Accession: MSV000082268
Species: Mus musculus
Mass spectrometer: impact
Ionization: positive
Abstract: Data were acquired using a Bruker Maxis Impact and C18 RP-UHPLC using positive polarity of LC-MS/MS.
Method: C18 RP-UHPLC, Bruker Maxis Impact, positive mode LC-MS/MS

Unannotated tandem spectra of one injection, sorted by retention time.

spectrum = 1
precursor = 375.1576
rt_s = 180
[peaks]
84.0803 77%
85.0847 8%
128.0715 4%
130.0834 100%
131.0870 7%
230.1528 11%
294.1126 17%
309.1744 6%
312.1259 52%
313.1312 7%
314.1272 6%
375.1575 19%

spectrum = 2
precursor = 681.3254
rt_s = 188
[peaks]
102.0541 7%
129.1001 5%
133.0562 8%
173.0891 9%
174.0933 4%
201.0826 16%
201.1230 7%
213.0872 14%
217.0799 6%
230.1108 100%
231.1140 15%
235.1025 5%
244.0893 6%
270.1074 5%
270.1404 5%
288.1212 8%
355.1253 4%
355.2006 5%
384.1755 4%
470.2230 6%
477.2270 6%
622.0298 8%

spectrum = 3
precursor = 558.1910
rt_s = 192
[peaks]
124.0742 8%
138.0880 13%
229.1511 5%
385.0863 7%
403.0950 100%
404.0986 31%
405.0893 6%
421.1052 12%

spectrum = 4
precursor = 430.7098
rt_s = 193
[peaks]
86.0957 12%
120.0783 5%
129.0996 6%
130.0643 4%
157.0733 25%
158.0790 5%
173.1261 5%
203.0800 100%
204.0819 8%
268.0916 6%
283.1021 7%
284.0826 5%
312.0795 9%
316.1620 9%
329.1060 15%

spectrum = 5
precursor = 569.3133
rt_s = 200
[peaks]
86.0954 5%
110.0713 3%
120.0776 4%
129.0995 4%
130.0508 5%
131.0421 14%
166.0819 3%
173.1237 5%
177.0316 17%
209.0033 12%
211.0146 4%
225.0941 3%
227.1015 3%
229.1561 4%
247.1434 3%
284.1569 3%
302.1218 4%
306.0707 3%
320.1315 3%
329.1140 3%
347.1241 4%
365.1376 6%
423.1596 5%
427.0878 3%
477.1780 3%
491.2372 4%
569.3145 100%

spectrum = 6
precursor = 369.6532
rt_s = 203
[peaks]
120.0778 4%
141.0667 4%
148.0726 45%
166.0845 100%
167.0871 6%
200.0392 5%
228.0323 11%
273.1582 6%

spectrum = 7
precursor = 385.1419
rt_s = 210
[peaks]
120.0799 13%
124.0730 22%
162.0902 4%
180.1000 100%
181.1026 12%
260.0612 5%
303.1687 7%

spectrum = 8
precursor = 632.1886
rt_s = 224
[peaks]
534.2192 100%
535.2220 31%
536.2209 10%
552.2294 20%
553.2322 5%

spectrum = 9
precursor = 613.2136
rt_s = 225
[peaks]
126.0191 6%
148.0029 35%
208.0628 7%
227.1418 5%
335.2358 32%
336.2396 10%
352.1568 5%
353.2451 12%
375.2294 8%
393.2396 70%
394.2455 13%
411.2498 50%
412.2545 10%
460.2511 34%
461.2540 15%
462.2558 7%
478.2608 71%
479.2656 21%
480.2548 7%
482.2313 8%
496.2663 5%
500.2433 22%
501.2487 5%
514.2803 7%
518.2532 59%
519.2574 10%
534.2189 62%
535.2209 19%
536.2638 100%
537.2686 24%
552.2270 12%

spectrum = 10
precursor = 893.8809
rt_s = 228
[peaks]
337.2507 15%
338.2556 4%
462.2665 100%
463.2699 29%
464.2673 8%
480.2774 39%
481.2802 11%
498.2873 27%
499.2907 7%
516.2966 4%

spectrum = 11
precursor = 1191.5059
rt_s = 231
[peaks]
337.2508 8%
462.2664 100%
463.2696 26%
464.2676 8%
480.2770 71%
481.2804 20%
482.2784 5%
498.2874 67%
499.2908 18%
500.2894 6%
516.2976 14%
517.3027 4%
1013.5802 13%
1014.5849 8%
1031.5916 13%
1032.5947 7%
1111.5507 9%
1112.5503 5%

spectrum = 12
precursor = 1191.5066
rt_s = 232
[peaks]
337.2509 9%
462.2667 100%
463.2704 29%
464.2674 7%
480.2774 74%
481.2801 20%
482.2796 7%
498.2879 61%
499.2916 19%
500.2885 5%
516.2985 13%
1013.5818 12%
1014.5856 6%
1031.5912 11%
1032.5973 7%
1111.5474 8%
1112.5564 5%

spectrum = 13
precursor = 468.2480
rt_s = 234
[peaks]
285.1568 20%
343.1634 20%
344.1726 100%
345.1755 29%
346.1816 5%
468.2458 8%

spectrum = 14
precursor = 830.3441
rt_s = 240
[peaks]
124.0748 4%
180.1001 100%
181.1027 15%
303.1688 95%
304.1736 18%
305.1761 4%
403.0959 15%
404.0952 4%
528.1799 21%
529.1850 4%

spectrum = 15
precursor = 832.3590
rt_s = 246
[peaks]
124.0746 5%
180.0999 100%
181.1027 11%
303.1689 82%
304.1734 16%
403.0957 14%
528.1809 12%
530.1949 10%
531.1929 4%

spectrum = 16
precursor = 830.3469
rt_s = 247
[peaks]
124.0740 4%
180.1002 96%
181.1032 11%
303.1682 100%
304.1732 20%
403.0957 16%
528.1788 15%
529.1842 6%

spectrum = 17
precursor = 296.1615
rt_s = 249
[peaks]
79.0550 4%
81.0565 4%
83.0842 4%
96.0798 14%
110.0583 34%
120.0792 4%
124.0737 95%
125.0816 37%
126.0882 14%
136.0740 22%
137.0770 6%
148.0780 5%
164.0678 31%
180.1004 10%
210.1130 7%
211.1201 56%
212.1300 14%
224.1325 10%
225.1386 22%
226.1445 7%
239.1531 8%
265.1295 14%
269.1269 14%
270.1343 18%
271.1426 15%
279.1501 4%
282.1369 6%
283.1426 26%
284.1495 9%
285.1581 100%
286.1608 20%

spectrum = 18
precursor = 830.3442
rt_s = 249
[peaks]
180.0996 100%
181.1040 9%
303.1690 87%
304.1717 15%
305.1807 5%
403.0954 15%
404.0972 4%
528.1805 15%
529.1832 5%

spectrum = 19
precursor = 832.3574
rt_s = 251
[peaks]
180.1003 98%
181.1026 11%
303.1692 100%
304.1726 21%
403.0949 12%
528.1785 14%
529.1815 5%
530.1902 5%

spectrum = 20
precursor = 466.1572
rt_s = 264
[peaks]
126.0233 5%
161.1308 4%
173.1280 5%
201.1653 7%
302.0718 20%
320.0822 100%
321.0858 14%
322.0805 7%
338.0912 16%
464.2788 4%
466.1583 18%

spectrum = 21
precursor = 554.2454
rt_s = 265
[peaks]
413.2657 2%
500.2185 1%
518.2186 4%
521.2737 1%
536.2351 10%
538.2296 1%
551.3575 3%
552.3551 2%
554.2452 100%

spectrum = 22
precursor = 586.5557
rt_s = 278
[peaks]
299.1390 8%
333.1823 6%
346.1888 9%
348.2047 21%
349.2056 6%
392.1946 14%
405.2048 8%
406.2130 17%
421.2356 22%
447.2154 7%
464.2166 100%
465.2249 87%
466.2314 32%

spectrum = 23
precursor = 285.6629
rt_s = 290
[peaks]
133.0987 5%
147.1149 5%
150.0565 5%
156.0596 4%
159.0910 4%
159.1149 13%
161.1310 9%
172.0985 6%
175.0248 6%
176.0742 4%
178.0986 4%
181.1024 6%
186.1003 5%
187.1046 18%
190.0912 8%
191.1077 5%
194.0938 5%
196.1076 11%
197.1068 10%
200.1116 20%
205.1008 6%
206.1116 30%
209.1204 8%
215.1173 72%
218.1225 5%
224.1233 100%
233.1299 30%
251.0938 6%
269.1055 6%
269.1903 4%
271.1172 5%

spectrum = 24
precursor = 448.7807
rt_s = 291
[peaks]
121.0981 7%
133.0989 6%
135.1154 7%
145.1004 10%
147.1143 9%
157.0976 7%
159.1093 5%
161.1332 11%
171.1100 6%
213.1638 9%
337.2489 10%
353.2501 6%
355.2623 44%
356.2654 16%
373.2682 10%
411.2169 19%
429.2315 46%
430.2348 11%
447.2404 100%

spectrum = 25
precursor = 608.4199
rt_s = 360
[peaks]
357.2785 100%
358.2825 25%
412.2703 4%
431.2466 19%
432.2518 6%
447.2431 11%
448.2457 4%
449.2565 48%
450.2604 14%
467.2675 22%
468.2732 6%

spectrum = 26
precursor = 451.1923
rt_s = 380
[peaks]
97.1008 4%
135.0778 6%
257.2433 4%
282.2763 7%
311.2570 8%
313.2724 100%
314.2783 9%
387.1502 6%
405.1581 19%
406.1640 5%
421.1389 5%
423.1678 12%

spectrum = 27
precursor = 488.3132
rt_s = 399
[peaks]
155.0097 6%
313.2716 39%
314.2751 19%
365.1462 10%
383.1563 18%
401.1657 22%
402.1685 4%
419.1770 100%
420.1824 21%
421.1744 6%
437.1876 73%
438.1905 18%
439.1893 5%
442.1964 11%

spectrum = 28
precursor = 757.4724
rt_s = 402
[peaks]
754.5194 1%
757.4717 100%

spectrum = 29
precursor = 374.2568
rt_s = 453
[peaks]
95.0839 4%
112.0264 18%
112.9886 5%
130.9996 46%
133.0990 11%
137.1331 6%
149.0108 42%
167.0214 16%
197.1203 7%
206.1246 11%
223.0498 8%
263.2381 12%
319.1936 25%
320.1977 8%
337.2031 100%
338.2094 21%
355.2103 20%

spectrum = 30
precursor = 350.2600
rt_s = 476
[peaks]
112.0287 8%
131.0003 33%
149.0087 39%
167.0218 16%
223.0476 17%
231.1408 6%
240.1530 6%
295.1944 22%
296.1938 5%
313.2036 55%
314.2072 7%
331.2151 100%
332.2147 16%

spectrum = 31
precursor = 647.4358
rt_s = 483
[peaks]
343.1950 100%
344.1983 37%
345.2341 19%
346.2422 9%
347.1853 7%
361.2041 58%
362.2034 11%
645.4283 5%

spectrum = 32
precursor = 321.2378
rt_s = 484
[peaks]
319.1919 100%

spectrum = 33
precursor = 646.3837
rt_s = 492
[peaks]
161.0574 26%
177.0854 6%
205.0813 5%
217.1213 84%
218.1258 13%
261.1452 56%
262.1510 8%
325.2135 100%
326.2211 18%
367.2277 10%
391.2300 5%
644.0093 7%

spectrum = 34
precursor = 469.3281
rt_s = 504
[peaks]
172.0494 15%
173.0545 5%
187.0343 17%
188.0366 5%
213.0884 7%
319.2596 48%
320.2619 8%
467.3136 17%
469.3264 100%

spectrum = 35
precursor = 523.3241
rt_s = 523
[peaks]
159.0647 7%
305.2440 4%
365.2686 11%
366.2690 5%
381.2996 30%
403.2854 8%
463.3022 90%
464.3045 36%
523.3254 100%
